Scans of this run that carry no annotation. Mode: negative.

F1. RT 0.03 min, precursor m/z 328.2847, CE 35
68.9942:34 91.0980:33 112.9844:100 274.9190:35

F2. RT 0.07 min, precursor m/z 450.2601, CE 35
59.6846:24 64.3549:22 79.3395:28 91.4858:100 93.2953:28 160.8984:31 264.8534:31

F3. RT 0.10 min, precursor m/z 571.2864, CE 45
83.0285:100 117.0305:76 136.9244:81 261.9634:84

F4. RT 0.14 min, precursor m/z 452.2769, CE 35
112.9844:100 116.9817:97 236.9475:89 277.9257:95

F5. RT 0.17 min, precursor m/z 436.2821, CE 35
134.0785:77 163.0163:98 171.8921:82 225.2172:77 246.2141:100 338.9167:95

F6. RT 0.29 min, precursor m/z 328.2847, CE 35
53.9365:18 68.9943:39 75.9025:22 112.9843:100 144.1426:22 247.3083:25

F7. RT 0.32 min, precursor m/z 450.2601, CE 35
62.5203:25 91.4847:100 101.1037:25 354.9698:26

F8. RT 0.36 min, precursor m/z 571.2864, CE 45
52.9409:73 93.9105:79 477.0878:100 499.1833:86

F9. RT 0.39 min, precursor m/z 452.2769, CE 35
72.9061:81 85.0580:87 188.1075:92 319.8186:100

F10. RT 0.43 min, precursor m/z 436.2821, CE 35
94.9795:100 98.1346:51 128.0342:53 148.0638:50 381.6659:54

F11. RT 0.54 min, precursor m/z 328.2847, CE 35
52.0179:22 65.9971:43 83.9607:19 86.0234:70 89.0229:17 92.9267:53 97.9693:91 102.9555:27 105.0444:20 124.0063:100 135.0299:18 139.0500:47 139.9954:18 140.0709:21 168.0271:24 171.0350:35 172.0431:37 226.0149:25

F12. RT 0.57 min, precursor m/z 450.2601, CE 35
65.9971:18 68.9944:46 71.0125:6 87.0074:4 89.0230:3 92.9265:4 99.0076:7 109.0395:45 112.9844:100 115.0196:6 122.0236:11 124.0063:5 136.0029:57 140.0707:27 150.0186:5 180.0295:3 197.0814:56 270.0893:5

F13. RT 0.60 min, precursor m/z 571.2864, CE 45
59.0236:5 65.9971:100 68.9940:10 80.9637:6 97.0281:6 111.0188:14 112.9845:10 122.0236:6 122.9949:5 123.0077:9 124.0062:15 125.0231:4 134.0465:8 140.0706:76 141.0742:5 146.0239:9 191.0817:4 272.0937:7

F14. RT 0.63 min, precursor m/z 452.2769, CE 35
65.9971:45 68.9944:34 97.9996:11 99.0075:13 106.0285:9 109.0396:61 110.0429:9 112.9843:64 122.0238:19 124.0060:12 136.0030:17 140.0708:48 150.0185:12 151.9983:26 183.0655:14 191.0817:13 197.0813:100 198.0856:36

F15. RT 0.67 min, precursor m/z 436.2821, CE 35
65.9971:37 68.9944:68 73.0643:2 86.0232:5 87.0074:4 96.0077:3 99.0076:9 112.9843:100 124.0051:3 130.0130:3 130.0497:7 140.0707:32 159.0292:9 159.0561:2 170.0812:12 191.0820:3 208.0598:3 261.0188:4

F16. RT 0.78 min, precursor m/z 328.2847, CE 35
65.9970:61 68.9968:54 75.9324:14 78.0334:17 87.9456:14 96.9680:18 96.9918:100 112.9843:32 120.0441:16 122.0243:15 127.0024:41 128.0341:23 133.0421:14 140.0705:26 141.0545:57 175.1124:22 176.1075:57 218.9765:16

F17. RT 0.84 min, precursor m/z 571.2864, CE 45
52.0178:19 57.0332:11 59.0487:9 65.9971:90 68.9942:13 78.9577:55 96.0079:32 96.9684:10 98.0233:11 112.9846:8 140.0706:100 152.0709:77 152.9948:71 154.0867:59 156.0657:9 170.0817:89 241.0114:15 255.2331:68

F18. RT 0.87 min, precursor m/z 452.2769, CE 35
65.9971:17 68.9944:10 78.9577:22 109.0397:6 112.9843:13 122.0235:7 127.9985:5 140.0708:12 151.9982:13 152.9949:9 183.0655:8 196.0376:6 197.0808:12 227.2011:48 253.2179:44 254.2208:100 255.2234:17 271.0192:5

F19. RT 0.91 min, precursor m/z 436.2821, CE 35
57.0331:5 65.9970:29 68.9944:79 112.9843:100 124.0067:5 140.0705:28 152.9952:9 170.0816:14 170.1184:6 184.1332:10 189.7805:5 297.0813:5 315.6788:5 353.0969:7 364.2155:6 409.1599:58 410.1655:12

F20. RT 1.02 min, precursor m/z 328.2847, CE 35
72.9916:100 112.9849:78 239.1394:93

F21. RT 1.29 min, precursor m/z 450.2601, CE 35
58.9945:15 61.9870:26 65.9970:24 78.9576:23 114.9724:30 140.0703:23 158.8369:12 220.1348:13 250.1534:11 253.2174:35 274.2545:100 275.2572:49 279.2326:83 300.2719:14 302.8560:11 330.2453:16 334.2596:18 379.2504:11

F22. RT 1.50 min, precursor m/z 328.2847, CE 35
59.0124:100 72.9917:32 87.0074:17 88.0389:38 89.0425:18 113.0246:12 151.9774:15 173.8476:15

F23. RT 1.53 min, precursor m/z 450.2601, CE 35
61.9870:6 78.9577:100 96.9588:2 110.9840:3 122.0002:4 140.0107:64 152.9947:9 166.0271:3 167.0109:4 196.0373:80 251.2384:3 253.2539:73 254.2574:2 283.2645:38 389.2467:6

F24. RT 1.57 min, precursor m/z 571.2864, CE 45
65.9971:32 69.0334:7 78.9577:100 83.0488:12 96.9683:16 125.0969:7 134.9838:8 140.0704:10 142.0092:6 152.9952:25 237.2205:6 239.2381:73 255.2330:22 264.1971:11 283.2647:18 284.2661:26 285.2713:26 306.2434:7

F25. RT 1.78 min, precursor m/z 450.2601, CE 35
61.9869:79 65.9972:18 78.9577:100 80.0492:10 96.9589:16 125.8827:9 140.0110:37 156.1005:9 185.9317:9 196.0375:64 241.8151:9 253.2537:49 255.2331:32 272.2576:9 276.2727:11 283.2650:47 351.1187:9 394.1329:10

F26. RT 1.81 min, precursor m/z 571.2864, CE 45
61.9870:73 65.9970:16 78.9577:100 91.9784:13 119.0018:11 152.9950:24 267.2690:47 284.2665:14 512.1443:13

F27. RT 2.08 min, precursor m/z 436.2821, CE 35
71.9072:11 78.9577:100 88.0515:11 94.1250:11 110.9839:23 140.0107:60 152.9952:21 166.0256:11 196.0368:47 210.9946:12 239.2376:58 249.1543:12 325.3937:14 330.2145:13

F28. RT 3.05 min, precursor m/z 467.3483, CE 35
59.9110:9 96.9587:100 98.9547:40 257.0390:13 336.7835:13 408.8573:15 441.4182:14

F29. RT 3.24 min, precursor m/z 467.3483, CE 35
96.9588:100 98.0626:5 98.9545:23 112.9835:5 124.0070:6

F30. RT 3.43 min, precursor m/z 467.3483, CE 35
85.9191:29 96.9586:100 108.9874:27 136.1763:28 147.9646:27 246.1015:28 347.0184:27

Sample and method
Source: Homo sapiens
Instrument: Thermo LTQ XL
Preparation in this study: Tissue homogenized in 80% methanol, then dichloromethane/methanol (3:1) for lipids; dried extract. UPLC on C18 (50 x 2.1 mm, 1.7 um) with HRMS on Thermo LTQ XL, positive and negative modes.
Study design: Lipidomic profiling of lung tissue from non-small cell lung cancer patients (adenocarcinoma and squamous cell carcinoma) to find discriminant lipids. Tumor tissue was compared with paired adjacent and distant normal tissue, with discovery and validation sets.
Material: lung tissue
Sample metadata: chromatography: Reversed phase; ACQUITY UPLC BEH C18 (50 x 2.1mm,1.7um)
Study: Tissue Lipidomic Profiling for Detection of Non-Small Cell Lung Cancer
